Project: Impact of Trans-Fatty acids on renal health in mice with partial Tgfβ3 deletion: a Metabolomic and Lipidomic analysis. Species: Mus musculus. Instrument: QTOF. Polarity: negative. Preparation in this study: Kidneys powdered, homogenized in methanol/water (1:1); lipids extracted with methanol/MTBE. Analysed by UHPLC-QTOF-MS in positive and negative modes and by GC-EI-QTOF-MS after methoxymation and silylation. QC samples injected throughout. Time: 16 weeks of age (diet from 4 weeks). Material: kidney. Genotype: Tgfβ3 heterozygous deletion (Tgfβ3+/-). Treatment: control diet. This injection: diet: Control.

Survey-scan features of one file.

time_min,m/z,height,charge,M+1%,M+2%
34.05,233.949,1.5e3,-,-,-
34.05,264.902,1.0e3,-,-,-
34.07,207.922,1.1e3,-,-,-
34.08,74.954,1.2e3,-,-,-
34.10,145.947,3.1e3,-,-,-
34.13,297.906,1.6e3,-,-,-
34.13,188.948,1.4e3,-,-,-
34.13,222.972,1.2e3,-,-,-
34.15,200.998,2.6e3,-,-,-
34.15,151.890,1.5e3,-,-,-
34.20,500.912,1.1e3,-,-,-
34.20,192.956,1.0e3,-,-,-
34.27,426.891,1.8e3,-,-,-
34.28,248.583,1.2e3,-,-,-
34.30,242.985,1.1e3,-,-,-
34.32,310.985,1.5e3,-,-,-
34.32,494.970,9.4e2,-,-,-
34.33,444.009,1.0e3,-,-,-
34.33,308.859,9.7e2,-,-,-
34.35,431.006,2.0e3,-,-,-
34.35,152.994,1.6e3,-,-,-
34.35,544.966,1.2e3,-,-,-
34.37,297.904,1.5e3,-,-,-
34.42,594.963,1.9e3,-,-,-
34.42,356.989,1.2e3,-,-,-
34.43,336.989,1.1e3,-,-,-
34.45,336.863,2.1e3,-,-,-
34.47,184.003,1.5e3,-,-,-
34.47,188.933,1.2e3,-,-,-
34.47,241.071,1.1e3,-,-,-
34.48,145.968,9.5e2,-,-,-
34.50,384.954,1.3e3,-,-,-
34.55,398.034,9.4e2,-,-,-
34.57,237.978,1.6e3,-,-,-
34.58,252.903,1.1e3,-,-,-
34.60,274.860,9.5e2,-,-,-
34.62,248.964,1.3e3,-,-,-
34.62,258.916,9.9e2,-,-,-
34.63,248.081,3.3e3,-,-,-
34.63,182.916,1.0e3,-,-,-
